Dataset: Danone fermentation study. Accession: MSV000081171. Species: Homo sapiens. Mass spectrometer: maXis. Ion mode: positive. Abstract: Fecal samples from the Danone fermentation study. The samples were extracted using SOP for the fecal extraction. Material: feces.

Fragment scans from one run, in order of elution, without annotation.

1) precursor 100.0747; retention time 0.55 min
Peak	mz	Rel. Int.
1	83.082	6
2	89.078	9
3	100.075	100

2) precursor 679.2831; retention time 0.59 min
Peak	mz	Rel. Int.
1	295.890	4
2	337.104	31
3	338.110	11
4	339.117	6
5	365.136	100
6	366.102	6
7	366.137	15
8	367.146	10
9	368.098	5
10	386.938	4
11	391.007	3
12	401.990	5
13	470.657	3
14	475.102	5
15	491.808	4
16	502.734	3
17	539.906	4
18	561.596	4

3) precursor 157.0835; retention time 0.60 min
Peak	mz	Rel. Int.
1	74.939	2
2	82.990	4
3	97.023	6
4	97.066	3
5	99.042	3
6	106.993	6
7	115.956	4
8	124.040	3
9	125.003	15
10	128.949	4
11	133.975	6
12	134.993	5
13	136.036	4
14	137.059	4
15	141.085	4
16	144.811	3
17	151.988	3
18	157.082	100

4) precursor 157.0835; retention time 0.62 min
Peak	mz	Rel. Int.
1	90.947	5
2	97.026	8
3	106.994	9
4	110.012	7
5	111.034	5
6	120.046	7
7	121.995	7
8	125.004	16
9	129.090	6
10	130.059	5
11	133.039	7
12	133.979	6
13	135.967	6
14	142.015	8
15	157.082	100

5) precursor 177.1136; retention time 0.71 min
Peak	mz	Rel. Int.
1	97.065	37
2	118.043	10
3	118.063	7
4	123.079	11
5	132.004	7
6	141.089	100
7	142.079	8
8	142.096	8
9	143.090	6
10	151.018	9
11	152.978	6
12	153.951	12
13	160.066	7
14	168.027	7
15	171.032	18

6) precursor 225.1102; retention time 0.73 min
Peak	mz	Rel. Int.
1	84.958	6
2	105.033	13
3	105.064	7
4	111.082	8
5	121.023	7
6	137.102	6
7	139.040	6
8	144.959	7
9	155.048	7
10	161.970	7
11	163.047	6
12	167.063	6
13	172.961	6
14	203.001	6
15	205.037	8
16	206.093	6
17	207.105	7
18	225.110	100

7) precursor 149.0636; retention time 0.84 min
Peak	mz	Rel. Int.
1	105.033	37
2	105.072	2
3	106.042	3
4	121.066	2
5	131.857	2
6	131.950	3
7	149.060	100

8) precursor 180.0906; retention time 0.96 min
Peak	mz	Rel. Int.
1	81.018	4
2	83.086	3
3	95.085	5
4	118.048	4
5	121.021	4
6	135.058	4
7	143.108	19
8	145.013	5
9	152.186	5
10	153.050	4
11	155.022	4
12	159.066	4
13	162.084	5
14	170.962	3
15	171.085	83
16	172.085	8
17	177.041	4
18	180.092	100

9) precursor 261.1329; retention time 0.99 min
Peak	mz	Rel. Int.
1	116.964	5
2	125.091	5
3	143.112	10
4	163.080	5
5	165.091	4
6	167.141	8
7	170.998	4
8	171.085	7
9	178.991	6
10	179.883	7
11	180.090	21
12	201.977	5
13	202.148	5
14	204.010	4
15	205.037	4
16	217.068	6
17	243.032	4
18	261.130	100

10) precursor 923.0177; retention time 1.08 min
Peak	mz	Rel. Int.
1	229.925	12
2	236.957	7
3	245.940	9
4	247.934	25
5	321.931	22
6	339.945	9
7	341.939	7
8	453.947	11
9	454.936	7
10	545.960	8
11	565.967	34
12	657.968	7
13	677.974	46
14	678.961	8
15	789.988	71
16	791.001	12
17	921.472	6
18	923.015	100

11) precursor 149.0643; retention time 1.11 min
Peak	mz	Rel. Int.
1	84.961	19
2	95.087	19
3	103.045	21
4	105.031	100
5	124.990	16
6	125.017	20
7	130.009	16
8	130.088	14
9	139.041	13
10	141.974	10

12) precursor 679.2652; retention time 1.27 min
Peak	mz	Rel. Int.
1	182.981	5
2	186.080	4
3	243.096	4
4	337.104	45
5	337.190	5
6	338.105	9
7	364.910	5
8	365.136	100
9	366.054	6
10	366.137	29
11	375.868	4
12	399.112	5
13	405.990	6
14	448.190	4
15	470.005	4
16	534.506	6
17	541.416	6
18	559.066	4

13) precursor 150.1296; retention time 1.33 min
Peak	mz	Rel. Int.
1	77.037	8
2	104.881	11
3	105.035	42
4	106.036	7
5	122.023	9
6	135.104	7
7	136.099	7
8	138.031	12
9	144.977	8
10	150.128	100

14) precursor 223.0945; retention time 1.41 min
Peak	mz	Rel. Int.
1	137.023	6
2	141.954	5
3	152.991	6
4	159.049	10
5	167.020	6
6	183.029	6
7	183.097	6
8	187.003	7
9	190.954	8
10	194.947	9
11	223.092	100

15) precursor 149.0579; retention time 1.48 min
Peak	mz	Rel. Int.
1	84.961	1
2	91.056	2
3	105.033	20
4	107.015	2
5	128.006	2
6	134.997	2
7	135.045	4
8	135.104	2
9	144.986	2
10	149.059	100

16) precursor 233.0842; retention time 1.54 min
Peak	mz	Rel. Int.
1	105.035	85
2	145.017	49
3	155.074	44
4	159.067	47
5	160.992	39
6	182.960	29
7	191.077	32
8	197.009	100
9	198.996	36
10	204.020	37
11	208.064	46
12	209.066	54
13	215.022	32

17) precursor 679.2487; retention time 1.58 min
Peak	mz	Rel. Int.
1	282.922	5
2	303.353	4
3	337.104	41
4	338.076	7
5	338.109	9
6	339.116	3
7	347.093	4
8	365.136	100
9	366.141	37
10	367.132	4
11	389.094	4
12	392.078	6
13	425.052	6
14	451.097	5
15	501.981	4
16	511.505	4
17	580.104	4
18	597.015	3

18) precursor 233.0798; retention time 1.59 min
Peak	mz	Rel. Int.
1	105.035	9
2	109.103	8
3	109.929	6
4	123.041	5
5	148.999	7
6	156.974	4
7	163.076	6
8	171.004	6
9	187.027	7
10	194.044	7
11	202.133	8
12	204.052	8
13	205.076	5
14	210.064	8
15	215.029	11
16	217.035	8
17	221.963	6
18	233.077	100

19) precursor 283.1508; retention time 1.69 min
Peak	mz	Rel. Int.
1	99.090	15
2	105.034	10
3	113.059	7
4	123.078	8
5	153.980	7
6	164.061	12
7	180.034	8
8	215.028	9
9	238.232	9
10	247.114	9
11	249.155	9
12	265.098	7
13	265.148	8
14	267.158	8
15	267.238	9
16	270.067	11
17	281.168	9
18	283.151	100

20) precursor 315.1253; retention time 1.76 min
Peak	mz	Rel. Int.
1	105.034	10
2	149.060	100
3	150.063	11

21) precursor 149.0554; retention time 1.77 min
Peak	mz	Rel. Int.
1	77.037	9
2	84.960	10
3	105.033	100
4	106.035	8
5	107.084	7
6	133.062	8

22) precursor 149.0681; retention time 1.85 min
Peak	mz	Rel. Int.
1	83.887	7
2	102.016	9
3	105.034	100
4	111.933	9
5	124.032	11
6	131.978	5
7	138.991	4
8	142.825	7

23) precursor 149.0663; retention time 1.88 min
Peak	mz	Rel. Int.
1	84.960	12
2	105.034	100
3	115.999	13
4	122.021	10
5	131.089	9
6	147.046	17

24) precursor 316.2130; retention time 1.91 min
Peak	mz	Rel. Int.
1	102.093	7
2	105.033	7
3	123.120	4
4	149.059	100
5	150.065	13
6	151.065	2
7	259.122	3

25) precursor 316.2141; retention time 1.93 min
Peak	mz	Rel. Int.
1	102.092	9
2	105.035	11
3	123.113	4
4	149.060	100
5	150.066	12
6	258.154	3
7	259.113	2
8	316.212	24

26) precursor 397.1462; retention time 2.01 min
Peak	mz	Rel. Int.
1	95.084	4
2	121.095	4
3	167.108	5
4	177.024	6
5	185.039	6
6	187.099	4
7	197.011	10
8	209.078	11
9	219.060	6
10	234.085	15
11	274.028	4
12	337.110	10
13	349.191	5
14	354.135	5
15	365.044	4
16	375.819	5
17	395.165	5
18	397.149	100

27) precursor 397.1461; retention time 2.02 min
Peak	mz	Rel. Int.
1	130.048	4
2	167.070	9
3	178.997	4
4	197.016	3
5	223.023	3
6	226.038	3
7	234.083	8
8	235.099	13
9	262.063	4
10	273.067	3
11	278.077	4
12	335.184	4
13	337.105	5
14	349.096	3
15	373.022	5
16	375.091	5
17	395.199	5
18	397.146	100

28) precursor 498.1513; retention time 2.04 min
Peak	mz	Rel. Int.
1	87.044	11
2	125.059	7
3	133.048	13
4	153.054	20
5	154.060	10
6	170.057	7
7	185.081	100
8	189.004	8
9	209.079	14
10	210.084	7
11	227.093	14
12	259.055	7
13	268.068	10
14	281.102	24
15	317.121	12
16	347.127	7
17	416.122	7
18	498.150	83

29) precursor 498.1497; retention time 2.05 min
Peak	mz	Rel. Int.
1	115.040	5
2	124.992	3
3	133.049	5
4	153.052	7
5	154.063	7
6	155.068	3
7	170.056	4
8	185.081	100
9	197.080	5
10	209.081	17
11	227.089	12
12	251.120	7
13	268.069	4
14	281.097	8
15	317.127	4
16	340.093	5
17	403.094	5
18	498.151	65

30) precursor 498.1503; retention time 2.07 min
Peak	mz	Rel. Int.
1	127.039	9
2	133.048	11
3	153.060	14
4	154.064	24
5	185.081	100
6	186.082	17
7	197.082	12
8	206.058	9
9	209.085	13
10	227.093	21
11	251.131	10
12	259.065	12
13	281.098	11
14	317.119	10
15	337.102	9
16	453.138	9
17	472.106	9
18	498.152	48

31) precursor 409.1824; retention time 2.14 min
Peak	mz	Rel. Int.
1	136.079	5
2	215.014	10
3	226.102	5
4	246.965	5
5	278.090	5
6	282.080	5
7	301.132	6
8	302.114	6
9	304.050	5
10	314.876	11
11	318.232	6
12	329.122	6
13	331.181	6
14	353.096	5
15	364.069	5
16	368.230	10
17	391.196	11
18	409.186	100

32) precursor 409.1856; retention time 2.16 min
Peak	mz	Rel. Int.
1	114.088	6
2	123.046	10
3	151.873	7
4	172.052	5
5	214.149	7
6	229.121	5
7	233.073	7
8	237.132	6
9	238.077	6
10	246.075	6
11	250.300	6
12	363.169	6
13	380.091	6
14	390.680	5
15	391.190	7
16	407.024	6
17	407.126	6
18	409.184	100

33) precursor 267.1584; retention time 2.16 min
Peak	mz	Rel. Int.
1	111.081	57
2	115.054	60
3	123.073	65
4	141.093	80
5	156.973	55
6	168.091	63
7	187.075	82
8	209.118	88
9	215.022	95
10	216.027	63
11	221.059	100
12	221.116	55
13	233.118	85
14	238.935	85
15	242.974	55
16	246.088	82
17	247.120	55
18	251.133	78

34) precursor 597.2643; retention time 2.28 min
Peak	mz	Rel. Int.
1	135.080	7
2	205.079	7
3	227.073	7
4	249.026	7
5	253.080	9
6	281.139	17
7	283.152	100
8	284.161	13
9	299.206	7
10	303.995	8
11	305.108	7
12	309.136	9
13	337.104	35
14	338.111	17
15	339.160	9
16	392.240	7
17	403.094	9
18	581.269	8

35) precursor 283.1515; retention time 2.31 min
Peak	mz	Rel. Int.
1	95.053	2
2	114.058	4
3	118.087	3
4	154.976	3
5	158.060	2
6	161.099	2
7	166.073	2
8	187.062	3
9	194.952	3
10	208.107	2
11	247.134	3
12	252.066	2
13	253.028	2
14	265.144	14
15	265.702	2
16	266.144	3
17	281.135	10
18	283.151	100

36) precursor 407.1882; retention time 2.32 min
Peak	mz	Rel. Int.
1	118.073	6
2	131.094	6
3	137.026	6
4	210.972	6
5	223.103	6
6	248.092	6
7	250.991	7
8	281.015	7
9	296.078	7
10	332.089	8
11	334.095	6
12	344.073	8
13	349.188	9
14	355.119	6
15	365.080	6
16	377.103	7
17	405.050	6
18	407.192	100

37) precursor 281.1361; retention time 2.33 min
Peak	mz	Rel. Int.
1	111.083	7
2	121.089	6
3	137.094	5
4	153.086	6
5	162.942	6
6	175.023	6
7	181.082	5
8	204.141	5
9	226.096	5
10	236.080	6
11	243.039	6
12	253.127	6
13	263.131	7
14	265.140	19
15	270.077	9
16	279.080	14
17	279.125	7
18	281.138	100

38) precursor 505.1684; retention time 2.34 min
Peak	mz	Rel. Int.
1	121.070	15
2	124.058	11
3	128.074	11
4	131.051	11
5	145.051	11
6	223.103	12
7	234.080	10
8	239.011	10
9	258.095	14
10	265.210	11
11	279.136	11
12	293.153	11
13	295.050	12
14	365.128	14
15	448.052	11
16	455.215	16
17	502.194	14
18	505.164	100

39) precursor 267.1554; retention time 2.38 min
Peak	mz	Rel. Int.
1	84.958	2
2	105.036	3
3	106.038	2
4	137.057	2
5	165.073	2
6	167.107	3
7	179.087	2
8	185.118	2
9	207.968	3
10	209.114	8
11	220.117	2
12	227.047	2
13	236.025	2
14	236.112	3
15	246.026	2
16	248.093	2
17	260.120	2
18	267.155	100

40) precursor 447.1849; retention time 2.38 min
Peak	mz	Rel. Int.
1	134.094	10
2	135.053	10
3	159.116	8
4	210.780	8
5	211.113	9
6	215.137	12
7	224.148	9
8	233.076	14
9	251.128	8
10	254.181	10
11	265.079	7
12	265.145	43
13	267.095	9
14	305.246	9
15	385.176	7
16	444.696	8
17	445.254	9
18	447.189	100

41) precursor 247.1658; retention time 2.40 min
Peak	mz	Rel. Int.
1	83.084	9
2	85.039	7
3	87.043	9
4	91.056	10
5	101.041	11
6	103.045	9
7	112.081	12
8	127.141	8
9	145.078	8
10	153.091	8
11	172.140	17
12	183.068	8
13	189.047	8
14	193.123	13
15	206.034	8
16	215.019	8
17	218.084	10
18	247.165	100

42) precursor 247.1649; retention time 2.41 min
Peak	mz	Rel. Int.
1	85.039	7
2	87.046	9
3	95.086	7
4	98.025	8
5	103.049	7
6	113.098	6
7	115.052	11
8	126.100	6
9	126.132	5
10	139.091	5
11	153.128	6
12	179.005	5
13	180.090	5
14	205.082	6
15	211.098	5
16	211.147	8
17	237.027	6
18	247.164	100

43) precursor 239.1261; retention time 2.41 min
Peak	mz	Rel. Int.
1	93.071	6
2	105.036	12
3	113.058	8
4	135.043	5
5	163.078	6
6	181.045	6
7	187.078	7
8	195.066	8
9	200.961	12
10	204.066	12
11	207.104	6
12	211.000	8
13	216.029	8
14	221.147	6
15	222.074	5
16	234.072	8
17	236.039	5
18	239.127	100

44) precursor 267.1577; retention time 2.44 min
Peak	mz	Rel. Int.
1	105.038	2
2	149.072	2
3	176.066	2
4	179.073	3
5	179.916	2
6	187.026	2
7	188.085	2
8	190.132	2
9	191.100	2
10	207.987	2
11	213.107	2
12	215.021	5
13	229.116	2
14	233.034	2
15	249.103	2
16	249.147	4
17	252.162	2
18	267.156	100

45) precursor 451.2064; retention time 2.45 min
Peak	mz	Rel. Int.
1	167.074	37
2	196.036	26
3	200.097	34
4	207.095	51
5	240.126	74
6	254.084	36
7	267.161	38
8	279.118	26
9	281.106	44
10	282.992	26
11	287.029	27
12	303.153	34
13	313.073	36
14	313.110	28
15	337.110	47
16	347.151	100
17	364.118	32
18	394.208	43

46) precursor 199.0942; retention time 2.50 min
Peak	mz	Rel. Int.
1	107.082	6
2	109.065	7
3	123.031	10
4	123.082	10
5	124.084	8
6	125.037	6
7	140.045	5
8	162.979	13
9	168.109	5
10	174.990	9
11	175.073	9
12	176.004	16
13	181.119	15
14	188.090	10
15	191.062	5
16	192.986	9
17	199.093	100

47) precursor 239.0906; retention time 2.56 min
Peak	mz	Rel. Int.
1	95.087	16
2	99.042	13
3	109.064	9
4	112.113	9
5	121.024	7
6	137.061	13
7	144.094	10
8	159.068	11
9	164.076	8
10	165.087	8
11	175.042	10
12	175.072	8
13	187.027	8
14	193.118	12
15	195.147	8
16	198.024	9
17	216.022	8
18	239.091	100

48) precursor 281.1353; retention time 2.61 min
Peak	mz	Rel. Int.
1	81.071	2
2	105.034	2
3	121.066	2
4	123.041	2
5	125.096	3
6	135.080	3
7	139.038	3
8	153.088	2
9	165.083	2
10	169.123	2
11	179.001	2
12	183.061	2
13	225.083	3
14	236.029	4
15	251.123	5
16	259.055	2
17	279.106	2
18	281.136	100

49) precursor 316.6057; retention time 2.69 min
Peak	mz	Rel. Int.
1	74.910	2
2	105.033	7
3	149.060	100
4	150.063	10
5	151.039	2
6	177.052	2
7	249.111	5
8	258.085	2
9	259.053	2
10	265.049	3
11	304.821	2
12	305.095	11
13	314.099	4

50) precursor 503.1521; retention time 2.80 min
Peak	mz	Rel. Int.
1	166.091	6
2	176.992	6
3	181.050	18
4	263.123	6
5	267.155	35
6	313.081	7
7	322.054	6
8	323.088	6
9	345.146	7
10	365.079	6
11	392.133	6
12	403.016	8
13	483.236	6
14	492.806	7
15	500.200	9
16	501.151	7
17	501.198	7
18	503.152	100

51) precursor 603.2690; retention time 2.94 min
Peak	mz	Rel. Int.
1	181.050	7
2	209.049	4
3	227.059	16
4	245.070	32
5	246.074	3
6	263.080	42
7	264.082	4
8	415.164	100
9	416.168	23
10	417.165	3
11	433.175	5

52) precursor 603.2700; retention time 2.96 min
Peak	mz	Rel. Int.
1	181.049	4
2	209.118	2
3	211.103	3
4	227.060	10
5	245.070	35
6	246.079	2
7	263.050	3
8	263.080	36
9	264.083	4
10	307.157	2
11	308.157	2
12	343.099	3
13	365.140	3
14	415.083	3
15	415.166	100
16	416.173	15
17	417.157	3
18	433.176	6

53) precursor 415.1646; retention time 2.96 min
Peak	mz	Rel. Int.
1	134.063	6
2	151.044	7
3	153.032	8
4	163.039	25
5	165.047	6
6	189.041	9
7	201.043	12
8	205.085	6
9	225.041	10
10	227.062	18
11	228.066	7
12	233.090	6
13	245.068	58
14	263.084	60
15	263.126	15
16	297.123	6
17	315.091	7
18	415.163	100

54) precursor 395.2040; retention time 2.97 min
Peak	mz	Rel. Int.
1	116.875	7
2	124.040	5
3	144.078	4
4	163.112	4
5	165.059	5
6	173.088	6
7	179.072	6
8	203.042	5
9	211.135	4
10	248.125	4
11	248.148	4
12	252.077	4
13	353.738	5
14	359.197	5
15	371.141	4
16	393.187	12
17	393.235	9
18	395.207	100

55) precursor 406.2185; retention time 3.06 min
Peak	mz	Rel. Int.
1	89.057	3
2	133.085	8
3	155.905	4
4	166.093	6
5	188.105	6
6	196.063	3
7	225.040	3
8	233.069	3
9	261.028	3
10	323.038	3
11	325.009	4
12	349.179	3
13	357.104	3
14	372.158	3
15	395.116	3
16	403.710	6
17	404.238	8
18	406.216	100

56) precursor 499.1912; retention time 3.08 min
Peak	mz	Rel. Int.
1	196.099	5
2	220.031	6
3	230.066	5
4	255.116	5
5	261.069	8
6	263.088	5
7	279.159	5
8	294.855	8
9	333.090	7
10	337.091	12
11	343.172	5
12	361.162	6
13	402.130	7
14	440.327	5
15	471.241	6
16	496.204	7
17	497.280	9
18	499.196	100

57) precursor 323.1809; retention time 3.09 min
Peak	mz	Rel. Int.
1	108.083	12
2	127.111	11
3	144.078	12
4	166.083	13
5	172.961	14
6	178.999	13
7	181.055	26
8	195.110	19
9	196.109	13
10	221.086	15
11	225.136	13
12	249.154	11
13	262.212	12
14	263.115	15
15	301.075	14
16	311.117	12
17	321.167	57
18	323.184	100

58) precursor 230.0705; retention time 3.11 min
Peak	mz	Rel. Int.
1	77.039	3
2	105.034	52
3	106.036	6
4	119.004	2
5	145.014	2
6	149.060	15
7	150.064	12
8	160.990	5
9	163.028	6
10	179.002	13
11	181.039	6
12	197.013	23
13	207.054	5
14	212.099	5
15	215.022	37
16	216.026	2
17	225.065	9
18	230.070	100

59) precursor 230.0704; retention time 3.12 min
Peak	mz	Rel. Int.
1	77.038	3
2	105.034	68
3	106.036	8
4	145.017	3
5	149.060	23
6	150.064	13
7	160.989	5
8	163.028	10
9	179.001	13
10	181.038	6
11	197.013	29
12	198.014	2
13	207.055	8
14	212.101	3
15	215.023	42
16	216.026	4
17	225.065	9
18	230.070	100

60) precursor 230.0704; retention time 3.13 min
Peak	mz	Rel. Int.
1	77.039	3
2	105.034	39
3	106.036	6
4	145.021	4
5	149.060	13
6	150.064	10
7	160.987	3
8	163.027	7
9	179.001	7
10	180.001	2
11	181.041	3
12	197.012	17
13	207.051	3
14	212.100	3
15	215.023	27
16	216.027	4
17	225.065	7
18	230.071	100

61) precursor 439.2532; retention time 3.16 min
Peak	mz	Rel. Int.
1	89.059	21
2	133.085	19
3	144.077	5
4	166.090	21
5	167.036	4
6	177.116	13
7	178.118	4
8	181.051	4
9	188.105	13
10	210.111	5
11	215.983	3
12	221.139	11
13	231.100	4
14	232.133	6
15	233.078	100
16	254.140	6
17	334.656	6
18	437.251	14

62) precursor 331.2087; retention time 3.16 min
Peak	mz	Rel. Int.
1	105.034	3
2	107.044	2
3	119.086	3
4	137.009	3
5	149.060	39
6	150.061	3
7	161.015	2
8	163.113	3
9	167.139	2
10	199.135	3
11	230.073	4
12	262.081	3
13	285.066	2
14	308.046	3
15	311.224	2
16	329.194	9
17	329.243	3
18	331.210	100

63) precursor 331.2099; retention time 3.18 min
Peak	mz	Rel. Int.
1	105.031	3
2	135.084	4
3	149.059	72
4	155.113	3
5	163.037	2
6	164.110	2
7	173.046	3
8	176.078	3
9	207.095	2
10	220.087	3
11	224.183	3
12	226.146	3
13	230.979	3
14	311.131	3
15	319.028	3
16	329.157	4
17	329.193	10
18	331.211	100

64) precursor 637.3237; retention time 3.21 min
Peak	mz	Rel. Int.
1	251.158	6
2	267.136	6
3	271.142	13
4	284.153	6
5	285.161	12
6	321.163	6
7	323.182	5
8	329.144	6
9	337.103	6
10	343.164	42
11	344.172	100
12	345.177	44
13	353.192	6
14	469.265	15
15	470.263	11
16	512.240	12
17	513.254	6
18	637.326	95

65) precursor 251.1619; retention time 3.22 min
Peak	mz	Rel. Int.
1	99.004	3
2	105.034	4
3	113.055	3
4	117.997	3
5	145.098	4
6	165.054	2
7	167.006	2
8	171.052	3
9	189.939	2
10	190.131	2
11	191.117	3
12	205.217	5
13	212.053	3
14	215.037	3
15	223.052	4
16	241.125	2
17	249.150	2
18	251.163	100

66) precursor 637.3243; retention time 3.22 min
Peak	mz	Rel. Int.
1	147.996	10
2	211.127	15
3	269.129	10
4	270.134	15
5	305.128	10
6	321.160	13
7	323.188	24
8	324.186	12
9	337.108	17
10	343.171	37
11	344.172	100
12	345.178	22
13	473.691	12
14	510.214	13
15	512.233	13
16	634.353	12
17	635.303	13
18	637.323	41

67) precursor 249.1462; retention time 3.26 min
Peak	mz	Rel. Int.
1	83.051	3
2	94.033	3
3	99.988	3
4	105.034	2
5	123.045	3
6	147.075	3
7	161.069	5
8	181.036	3
9	188.070	5
10	191.094	3
11	197.014	8
12	204.032	3
13	213.130	4
14	217.044	3
15	218.046	3
16	228.112	3
17	245.122	4
18	249.145	100

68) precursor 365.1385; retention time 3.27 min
Peak	mz	Rel. Int.
1	83.087	2
2	104.019	3
3	122.068	3
4	129.950	2
5	153.088	2
6	166.085	2
7	180.100	4
8	231.257	2
9	243.096	2
10	251.125	6
11	252.140	2
12	265.136	2
13	275.041	3
14	275.170	2
15	292.035	2
16	311.745	2
17	363.188	4
18	365.135	100

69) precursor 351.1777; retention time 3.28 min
Peak	mz	Rel. Int.
1	124.048	6
2	150.066	6
3	166.034	5
4	176.998	6
5	183.073	5
6	195.078	5
7	235.094	32
8	236.100	5
9	238.108	6
10	249.120	13
11	257.127	8
12	277.101	5
13	293.136	17
14	307.199	6
15	335.186	5
16	349.161	18
17	349.197	11
18	351.180	100

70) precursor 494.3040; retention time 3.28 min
Peak	mz	Rel. Int.
1	80.057	35
2	89.060	100
3	90.068	14
4	102.067	14
5	124.082	13
6	133.085	91
7	146.093	16
8	155.100	11
9	177.113	39
10	199.123	18
11	221.136	22
12	265.163	15
13	266.083	14
14	267.152	14
15	327.156	11
16	337.100	12
17	455.221	13
18	474.313	12

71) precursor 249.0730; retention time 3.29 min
Peak	mz	Rel. Int.
1	85.065	12
2	129.051	86
3	130.053	25
4	149.012	11
5	152.042	11
6	160.151	13
7	165.094	12
8	167.049	14
9	168.033	14
10	178.064	11
11	178.998	11
12	197.013	12
13	203.155	9
14	207.138	14
15	211.067	12
16	215.021	11
17	245.168	19
18	249.072	100

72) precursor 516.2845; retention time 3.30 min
Peak	mz	Rel. Int.
1	85.026	10
2	89.062	12
3	133.087	11
4	177.115	9
5	188.104	6
6	211.167	24
7	212.174	6
8	223.121	7
9	233.075	6
10	298.169	6
11	379.116	6
12	477.207	6
13	505.293	19
14	513.276	8
15	513.775	7
16	513.803	6
17	514.304	7
18	516.286	100

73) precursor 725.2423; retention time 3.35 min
Peak	mz	Rel. Int.
1	137.098	10
2	140.046	8
3	167.069	11
4	182.045	14
5	277.092	9
6	325.038	10
7	337.065	9
8	343.142	10
9	352.184	10
10	395.166	8
11	463.227	9
12	483.191	11
13	634.203	9
14	653.148	10
15	658.284	9
16	721.383	20
17	722.392	10
18	725.241	100

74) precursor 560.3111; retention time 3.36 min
Peak	mz	Rel. Int.
1	133.084	5
2	177.114	4
3	181.052	5
4	188.101	7
5	210.117	5
6	217.087	3
7	233.088	3
8	254.144	4
9	276.154	3
10	377.173	3
11	498.683	3
12	549.315	10
13	549.763	3
14	549.827	10
15	557.304	8
16	557.833	12
17	558.340	5
18	560.312	100
